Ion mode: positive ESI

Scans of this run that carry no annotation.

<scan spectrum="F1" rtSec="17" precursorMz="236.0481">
<masses>108.959 117.957 121.045 125.005 125.018 130.979 131.007 134.987 136.951 139.018 148.018 148.987 151.005 151.975 152.996 176.984 193.033 194.982 216.966 219.028 219.053 222.921</masses>
<heights>23 37 25 75 52 43 27 45 40 27 40 33 22 23 53 100 35 29 25 27 25 23</heights>
</scan>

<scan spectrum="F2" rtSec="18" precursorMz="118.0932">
<masses>92.048 105.071 109.984</masses>
<heights>56 100 36</heights>
</scan>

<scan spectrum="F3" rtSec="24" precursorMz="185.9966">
<masses>98.935 102.955 114.955 115.986 116.972 118.944 124.967 132.968 134.963 134.981 140.159 140.985 148.930 148.962 150.954 157.004 157.869 160.953 178.107</masses>
<heights>18 31 36 19 43 20 20 36 25 23 7 22 10 100 38 19 8 25 7</heights>
</scan>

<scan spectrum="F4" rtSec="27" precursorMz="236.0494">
<masses>103.954 106.994 125.002 131.002 132.995 134.995 135.943 158.971 160.992 161.985 167.072 175.024 175.042 176.986 176.997 178.987 179.072 193.028 194.030 196.010 199.964 234.184</masses>
<heights>19 30 49 21 18 20 18 36 24 39 21 23 21 100 29 28 27 56 24 24 24 19</heights>
</scan>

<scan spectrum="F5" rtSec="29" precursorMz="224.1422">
<masses>77.040 79.053 86.096 90.038 90.049 91.054 93.069 93.080 94.072 119.049 121.065 122.068 134.958 141.956 148.962 164.044 165.056 165.091 174.985 178.126 181.100 206.205</masses>
<heights>15 13 9 11 19 100 36 34 14 28 63 10 8 9 10 9 66 10 13 10 10 11</heights>
</scan>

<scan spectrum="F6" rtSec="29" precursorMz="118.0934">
<masses>76.932 88.935</masses>
<heights>100 71</heights>
</scan>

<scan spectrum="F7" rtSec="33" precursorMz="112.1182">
<masses>84.082 84.101 85.087 87.005 88.050 90.947 97.008 98.009 99.957 106.014 109.067</masses>
<heights>100 18 18 17 17 11 16 14 12 32 20</heights>
</scan>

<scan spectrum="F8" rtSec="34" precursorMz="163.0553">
<masses>84.084 84.959 85.079 88.952 95.049 99.028 100.010 105.005 106.018 107.047 117.033 118.043 121.034 135.049 135.068 136.068 139.052 145.034 146.037 150.008 150.034 151.043</masses>
<heights>24 76 30 24 27 28 20 21 24 21 45 25 23 100 20 24 24 38 28 27 23 23</heights>
</scan>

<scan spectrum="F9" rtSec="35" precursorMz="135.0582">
<masses>94.059 94.868 97.050 105.038 105.046 105.972 107.048 108.067 110.080 112.044 114.041 116.059 117.040 123.944 123.978 125.053 132.022</masses>
<heights>21 22 8 100 55 13 20 29 21 27 26 33 17 24 20 36 26</heights>
</scan>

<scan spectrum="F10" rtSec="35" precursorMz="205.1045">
<masses>84.082 84.960 86.995 99.028 105.004 106.009 117.041 118.039 123.013 130.103 135.049 136.052 137.045 145.036 146.040 163.045 164.046 164.061 165.045 165.059 187.069 187.108</masses>
<heights>9 16 10 8 19 6 23 6 17 5 40 14 8 38 10 100 33 5 13 11 5 5</heights>
</scan>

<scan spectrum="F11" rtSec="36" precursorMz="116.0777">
<masses>86.058 88.929 94.061 97.076 98.059 99.889 100.041 102.032 114.044</masses>
<heights>14 22 32 100 36 16 35 8 38</heights>
</scan>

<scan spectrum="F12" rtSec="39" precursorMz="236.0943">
<masses>133.017 149.010 150.015 151.007 162.042 162.067 163.045 164.038 176.059 176.088 176.146 177.005 177.063 192.095</masses>
<heights>5 100 9 3 68 3 7 3 68 5 2 2 12 6</heights>
</scan>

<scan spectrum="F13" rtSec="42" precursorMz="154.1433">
<masses>81.044 82.053 83.061 84.087 93.036 93.046 95.060 95.132 96.063 96.076 98.984 106.049 108.069 109.077 110.071 111.051 122.072 122.082 137.096 138.095 152.119</masses>
<heights>13 4 8 3 2 6 100 3 13 3 3 3 4 3 65 3 16 4 13 2 4</heights>
</scan>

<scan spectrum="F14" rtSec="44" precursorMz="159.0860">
<masses>82.028 83.060 84.045 84.060 84.066 85.030 85.040 85.048 89.071 95.060 96.044 96.053 97.074 98.983 99.054 100.040 103.039 113.071 114.074 117.066 121.049</masses>
<heights>3 72 23 7 7 4 2 3 2 13 6 3 2 6 3 4 10 100 11 8 2</heights>
</scan>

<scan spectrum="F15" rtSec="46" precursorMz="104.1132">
<masses>86.067 87.045 88.048</masses>
<heights>22 100 8</heights>
</scan>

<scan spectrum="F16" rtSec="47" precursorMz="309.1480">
<masses>84.044 85.028 97.029 102.056 130.049 142.050 148.061 160.059 192.066 208.060 210.076 225.086 226.072 238.071 246.097 256.083 273.108 274.091 274.111 291.119 292.103 293.107</masses>
<heights>19 10 17 11 44 13 22 12 11 36 12 62 41 18 22 26 62 60 10 22 100 14</heights>
</scan>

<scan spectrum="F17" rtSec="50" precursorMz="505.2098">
<masses>98.060 116.071 144.066 145.069 161.094 162.076 163.078</masses>
<heights>18 14 24 4 2 100 9</heights>
</scan>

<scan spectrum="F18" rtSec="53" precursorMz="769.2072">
<masses>98.029 126.051 138.053 144.064 147.073 161.089 168.064 186.076 186.097 186.106 204.088 205.092 238.036 248.118 285.040 405.017 608.086 608.099 608.138 608.172 609.081 609.107</masses>
<heights>6 8 13 8 5 8 29 11 9 9 100 31 13 7 5 10 26 26 7 7 6 12</heights>
</scan>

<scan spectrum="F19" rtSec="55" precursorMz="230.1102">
<masses>94.064 96.083 100.020 114.022 126.024 127.032 128.033 142.090 144.067 154.046 158.081 168.065 172.061 186.076 186.102 187.076 188.103</masses>
<heights>3 3 3 2 3 43 2 5 5 2 3 6 34 100 22 2 2</heights>
</scan>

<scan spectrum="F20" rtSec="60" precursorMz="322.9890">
<masses>90.949 112.051 116.962 125.960 134.975 151.976 162.971 177.956 177.992 178.962 187.978 203.972 205.949 205.965 205.977 205.984 206.958 223.962 224.971 231.968 260.965 277.971</masses>
<heights>19 100 38 20 51 39 35 62 93 16 28 99 55 30 29 32 76 42 19 99 16 41</heights>
</scan>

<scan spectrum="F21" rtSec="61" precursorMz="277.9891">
<masses>100.079 116.071 128.033 128.069 136.955 146.044 147.073 149.023 167.033 176.985 178.998 180.123 201.042 214.107 216.083 219.063 232.106 232.119 242.102 243.099 260.113 260.140</masses>
<heights>8 6 11 26 7 8 6 26 6 10 6 7 6 12 6 9 9 15 38 6 100 8</heights>
</scan>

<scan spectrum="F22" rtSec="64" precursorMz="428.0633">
<masses>97.027 116.068 119.034 136.062 136.084 138.074 148.055 152.054 168.060 178.071 204.091 248.110 266.123 295.116 330.055 348.025 348.072 348.105 349.079 384.137 410.125 410.157</masses>
<heights>8 4 2 100 2 2 2 3 3 3 4 6 5 3 4 4 23 3 5 2 2 10</heights>
</scan>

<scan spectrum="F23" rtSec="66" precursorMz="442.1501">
<masses>97.028 98.032 118.087 118.109 119.079 119.089 151.059 152.056 213.015 227.065 323.075 325.043 325.078 379.141 379.157 397.157 397.184 398.160 399.140 399.153</masses>
<heights>33 3 100 4 2 5 3 4 8 4 2 21 2 7 2 17 3 4 3 3</heights>
</scan>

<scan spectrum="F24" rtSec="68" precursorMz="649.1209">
<masses>96.079 97.028 113.034 147.077 173.099 175.086 195.002 213.014 227.066 231.985 282.209 314.110 321.188 325.042 325.077 325.099 326.045 326.651 327.102 366.059 398.112 599.050</masses>
<heights>3 27 2 2 3 3 9 15 4 2 3 3 3 100 10 9 20 3 3 3 3 3</heights>
</scan>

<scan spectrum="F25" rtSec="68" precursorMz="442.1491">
<masses>97.028 98.032 109.076 113.037 118.086 118.106 119.088 120.075 143.028 151.064 165.114 213.032 214.027 244.084 290.098 325.043 326.047 379.142 397.110 397.149 397.215 398.152</masses>
<heights>56 9 5 6 100 8 7 6 6 5 6 10 6 5 6 48 7 44 7 71 5 17</heights>
</scan>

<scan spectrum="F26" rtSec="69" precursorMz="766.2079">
<masses>97.038 118.087 136.061 152.053 244.122 280.148 325.040 325.059 325.074 328.083 373.169 384.125 398.161 414.081 428.040 441.144 442.128 502.230 543.028 554.665 649.059 649.081</masses>
<heights>31 48 29 26 27 30 48 57 38 29 26 31 35 25 45 100 45 30 26 27 33 29</heights>
</scan>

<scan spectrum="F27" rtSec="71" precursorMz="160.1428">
<masses>83.054 84.043 84.067 84.078 86.079 89.942 95.013 98.060 100.972 101.060 102.063 103.041 110.074 112.076 114.090 117.068 131.078 133.067 140.092 142.049 158.078 158.100</masses>
<heights>4 8 5 5 5 3 5 5 4 100 16 8 4 4 4 5 5 6 4 4 6 68</heights>
</scan>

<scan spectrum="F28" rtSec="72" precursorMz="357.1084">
<masses>102.091 111.053 126.026 127.033 136.061 139.028 145.075 165.050 185.098 193.042 207.060 253.064 253.091 254.026 254.069 268.078 295.082 312.139 313.096 313.117 313.134 313.148</masses>
<heights>7 6 6 17 5 6 6 12 6 5 24 25 9 5 9 10 15 100 28 15 15 8</heights>
</scan>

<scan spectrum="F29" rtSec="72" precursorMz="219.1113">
<masses>114.053 115.089 125.005 128.106 130.072 130.980 132.992 133.980 136.954 140.047 142.047 148.990 151.097 154.959 154.967 156.067 156.094 162.968 176.984 190.027 200.002 201.092</masses>
<heights>36 22 21 21 24 49 32 20 63 25 26 85 29 30 36 25 25 43 100 23 34 33</heights>
</scan>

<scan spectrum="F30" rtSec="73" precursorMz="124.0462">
<masses>78.036 79.045 80.050 81.063 84.081 87.098 95.942 96.046 108.028</masses>
<heights>50 16 100 15 22 6 4 56 4</heights>
</scan>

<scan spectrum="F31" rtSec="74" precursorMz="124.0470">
<masses>78.033 80.048 80.948 81.055 82.037 84.079 91.129 94.065 96.043 96.059 97.047 124.050</masses>
<heights>71 100 7 16 16 66 7 12 46 18 14 48</heights>
</scan>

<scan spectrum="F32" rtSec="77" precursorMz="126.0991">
<masses>80.047 81.045 81.057 84.076 95.047 99.042 102.020 103.870 110.048 124.039</masses>
<heights>10 5 10 26 7 10 12 4 14 100</heights>
</scan>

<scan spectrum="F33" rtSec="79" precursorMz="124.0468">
<masses>77.043 77.913 78.034 78.077 79.985 80.049 80.867 82.057 96.045 96.065 97.049 106.027 106.046 109.053 122.058</masses>
<heights>4 3 55 2 2 100 3 5 45 4 2 5 8 4 5</heights>
</scan>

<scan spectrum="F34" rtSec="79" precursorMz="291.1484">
<masses>112.087 113.097 116.033 126.056 134.050 175.119 175.141 176.117 186.079 187.079 196.057 196.070 213.093 214.073 220.071 231.105 232.080 233.081 238.078 256.091 257.098 272.123</masses>
<heights>9 7 5 5 6 100 10 10 8 6 9 5 6 7 6 7 20 6 12 23 6 6</heights>
</scan>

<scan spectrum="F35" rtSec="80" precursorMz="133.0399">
<masses>84.087 85.010 85.048 87.026 87.102 91.023 96.029 100.006 118.051</masses>
<heights>26 38 22 100 10 20 7 5 17</heights>
</scan>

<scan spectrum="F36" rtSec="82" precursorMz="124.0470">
<masses>78.034 79.039 80.050 81.055 96.045 111.032 119.057 122.021</masses>
<heights>54 11 100 6 43 5 2 2</heights>
</scan>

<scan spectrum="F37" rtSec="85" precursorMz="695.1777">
<masses>136.062 137.062 348.070 348.117 349.072</masses>
<heights>41 4 100 5 16</heights>
</scan>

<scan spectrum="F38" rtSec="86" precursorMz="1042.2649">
<masses>136.062 348.070 348.111 348.116 348.120 349.073 695.133 696.134 697.133</masses>
<heights>4 100 5 6 5 15 16 6 2</heights>
</scan>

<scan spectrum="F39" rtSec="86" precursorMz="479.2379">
<masses>86.011 121.075 125.991 127.036 127.050 136.059 155.142 164.099 171.023 181.068 186.098 186.108 203.102 211.090 230.094 230.128 231.102 335.099 348.074 348.088 435.215 438.001</masses>
<heights>9 16 9 15 8 34 9 10 10 9 14 18 9 8 100 9 12 9 8 11 16 9</heights>
</scan>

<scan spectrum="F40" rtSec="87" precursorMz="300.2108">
<masses>84.041 94.067 98.056 108.047 112.052 149.076 154.131 155.081 173.026 173.091 184.073 188.921 212.068 216.007 226.001 232.984 237.119 240.139 241.096 255.136 259.028 300.214</masses>
<heights>65 38 34 46 35 35 57 34 43 43 35 37 38 37 37 37 42 44 35 44 35 100</heights>
</scan>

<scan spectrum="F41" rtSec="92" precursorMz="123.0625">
<masses>78.035 80.050 81.050 96.045 106.029</masses>
<heights>11 100 8 19 18</heights>
</scan>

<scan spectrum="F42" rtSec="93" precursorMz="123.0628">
<masses>78.034 79.056 80.049 81.054 95.059 96.044 96.058 96.064 105.043 106.030</masses>
<heights>24 2 100 10 4 33 5 5 5 8</heights>
</scan>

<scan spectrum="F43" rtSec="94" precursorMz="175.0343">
<masses>87.008 106.992 110.096 111.007 111.024 112.008 115.002 115.017 121.042 124.998 129.020 130.032 130.105 139.002 139.018 139.029 140.018 140.027 143.034 149.036 158.009 168.979</masses>
<heights>4 9 5 100 13 12 16 5 5 6 27 5 4 51 11 5 5 4 4 4 5 4</heights>
</scan>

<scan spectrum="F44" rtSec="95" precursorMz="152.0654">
<masses>93.035 93.042 95.062 103.055 107.051 108.050 109.032 110.035 126.867 134.056 135.031 135.040 143.870</masses>
<heights>40 28 36 33 100 22 31 65 17 29 83 26 26</heights>
</scan>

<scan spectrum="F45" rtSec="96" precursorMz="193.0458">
<masses>87.006 92.051 104.032 107.050 111.008 111.997 112.013 114.999 115.005 115.013 129.018 129.039 130.025 133.065 135.046 139.003 140.006 157.016 157.041 158.016 167.040 186.994</masses>
<heights>15 3 2 6 68 2 4 4 6 4 63 6 5 4 9 100 10 9 2 5 2 2</heights>
</scan>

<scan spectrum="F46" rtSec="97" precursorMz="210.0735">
<masses>84.078 87.008 107.053 111.007 115.007 116.014 129.018 129.087 139.004 139.100 140.004 146.189 147.030 147.051 157.012 157.033 158.019 175.024 176.125 183.086 190.061 208.078</masses>
<heights>4 9 5 22 3 3 100 3 59 4 4 4 13 3 40 4 10 7 4 4 3 3</heights>
</scan>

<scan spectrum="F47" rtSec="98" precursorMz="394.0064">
<masses>86.081 104.066 130.046 144.109 147.064 149.022 152.069 152.981 154.087 187.074 187.111 197.094 200.092 214.132 215.100 254.161 268.138 298.126 316.139 339.905 380.155 386.662</masses>
<heights>31 31 31 30 30 54 85 30 31 55 29 100 30 29 62 30 88 53 37 39 60 28</heights>
</scan>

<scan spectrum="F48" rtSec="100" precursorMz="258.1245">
<masses>84.045 101.068 102.055 108.953 129.065 130.050 147.076 152.062 159.077 167.083 167.087 176.985 194.993 195.076 196.140 223.073 227.117 238.117 240.098 241.084 242.087 258.125</masses>
<heights>100 4 10 4 10 63 9 3 8 8 9 12 5 17 3 10 3 3 6 28 3 5</heights>
</scan>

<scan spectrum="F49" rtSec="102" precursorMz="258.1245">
<masses>84.044 85.047 101.072 102.053 129.067 130.050 131.051 141.064 147.076 148.063 159.074 159.968 167.082 176.986 194.996 195.074 195.088 223.071 241.083 242.084</masses>
<heights>100 5 3 3 11 96 5 2 11 3 3 2 5 4 5 10 7 6 12 6</heights>
</scan>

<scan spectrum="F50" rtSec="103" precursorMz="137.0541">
<masses>77.012 82.042 91.002 92.025 92.032 94.041 95.024 105.046 108.069 110.034 110.059 112.050 115.010 119.036 119.056 119.064 120.035 121.013 121.045 125.974 128.044 135.035</masses>
<heights>4 6 2 8 8 44 3 6 5 85 17 5 4 100 4 5 5 2 4 6 11 3</heights>
</scan>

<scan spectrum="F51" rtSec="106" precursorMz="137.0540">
<masses>80.052 82.039 92.021 92.027 92.046 93.055 94.041 94.096 98.999 105.037 105.045 105.060 107.048 110.034 112.048 119.036 119.054 120.033 128.044 129.047</masses>
<heights>4 5 9 15 9 4 16 2 5 7 7 4 7 100 5 45 6 9 3 4</heights>
</scan>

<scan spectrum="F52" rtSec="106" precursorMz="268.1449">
<masses>84.044 91.055 93.057 94.065 95.048 95.067 104.050 105.056 106.067 121.076 122.059 122.080 123.067 129.066 130.050 137.046 175.086 187.088 232.109 233.091 233.111 250.119</masses>
<heights>24 7 6 77 5 5 11 4 12 100 37 10 23 6 23 11 7 11 50 16 10 14</heights>
</scan>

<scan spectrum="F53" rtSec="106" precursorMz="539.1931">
<masses>121.078 130.051 162.029 225.072 227.064 232.112 233.115 250.115 250.121 251.122 253.948 253.956 255.097 268.138 269.132 271.077 273.068 285.016 366.088 410.094 412.097 428.124</masses>
<heights>16 27 16 23 15 34 15 36 39 57 33 24 16 44 26 22 47 18 14 13 100 30</heights>
</scan>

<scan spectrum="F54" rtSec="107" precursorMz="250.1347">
<masses>84.045 89.039 91.056 102.035 104.049 104.066 105.057 105.071 106.068 118.067 121.076 122.081 130.050 135.055 162.034 186.102 187.084 205.091 232.110 232.140 233.092 233.110</masses>
<heights>22 9 6 3 21 3 3 3 4 9 100 4 9 3 3 6 23 3 43 5 19 13</heights>
</scan>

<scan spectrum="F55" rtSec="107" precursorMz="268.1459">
<masses>84.044 91.054 93.057 94.065 95.048 95.068 104.050 106.065 109.077 121.076 122.061 122.080 123.068 129.067 130.050 139.088 175.086 187.088 232.108 233.092 233.109 250.119</masses>
<heights>24 5 6 92 3 5 11 11 5 100 41 13 27 4 20 9 5 11 59 11 14 17</heights>
</scan>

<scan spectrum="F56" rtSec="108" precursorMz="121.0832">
<masses>77.041 78.050 78.060 80.048 91.053 91.991 92.048 94.068 102.043 104.049 105.057 106.064 115.986 119.083 119.096</masses>
<heights>21 15 16 34 19 5 21 38 23 100 19 19 7 20 19</heights>
</scan>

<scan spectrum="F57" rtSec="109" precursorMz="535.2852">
<masses>84.044 94.065 121.076 122.060 122.078 123.069 130.050 175.084 187.086 232.110 233.094 233.116 250.119 250.146 251.121 268.129 268.181 269.131</masses>
<heights>5 12 27 6 2 6 6 2 6 18 7 4 98 6 13 100 3 13</heights>
</scan>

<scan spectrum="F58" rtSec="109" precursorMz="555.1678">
<masses>121.086 134.060 161.084 185.038 185.102 200.994 213.016 232.112 250.119 268.126 268.167 269.140 271.295 290.084 290.109 290.135 291.118 292.021 299.988 414.954 420.175 496.176</masses>
<heights>11 11 12 11 11 18 10 16 100 42 12 11 10 12 36 34 21 11 11 11 11 11</heights>
</scan>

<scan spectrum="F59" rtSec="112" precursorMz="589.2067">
<masses>121.074 196.007 249.029 250.113 256.037 261.034 262.038 263.075 268.128 273.083 274.089 306.059 319.150 320.062 433.072 459.064 461.057 535.146 553.141 553.159 570.148 571.157</masses>
<heights>39 28 53 39 26 23 23 24 68 23 34 23 23 37 38 27 23 26 40 51 51 100</heights>
</scan>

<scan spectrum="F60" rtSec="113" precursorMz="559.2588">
<masses>84.043 94.066 104.051 121.076 122.061 130.048 139.089 149.108 187.091 232.107 232.132 250.117 251.123 251.150 256.100 268.129 269.130 269.139 270.138 290.116 305.018 484.960</masses>
<heights>4 9 3 16 3 6 3 2 4 11 2 50 9 4 2 100 3 3 4 5 2 2</heights>
</scan>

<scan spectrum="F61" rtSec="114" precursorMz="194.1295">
<masses>84.998 90.910 107.048 110.961 123.082 129.020 134.987 135.043 135.053 136.049 136.159 138.096 148.050 156.020 159.054 165.005 179.102</masses>
<heights>9 23 58 16 22 54 29 100 75 27 15 24 25 6 22 27 27</heights>
</scan>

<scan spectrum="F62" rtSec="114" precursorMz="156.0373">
<masses>81.034 83.083 97.025 98.986 110.023 111.007 111.093 143.026</masses>
<heights>16 18 11 13 69 17 100 4</heights>
</scan>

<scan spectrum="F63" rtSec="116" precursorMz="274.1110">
<masses>84.043 97.029 98.033 108.044 109.026 114.053 126.055 130.053 142.052 154.053 164.068 172.062 174.057 174.990 176.983 192.063 210.075 226.068 238.067 238.094 239.069 256.082</masses>
<heights>19 54 14 13 10 16 27 54 39 30 20 12 18 12 50 22 13 17 100 19 13 17</heights>
</scan>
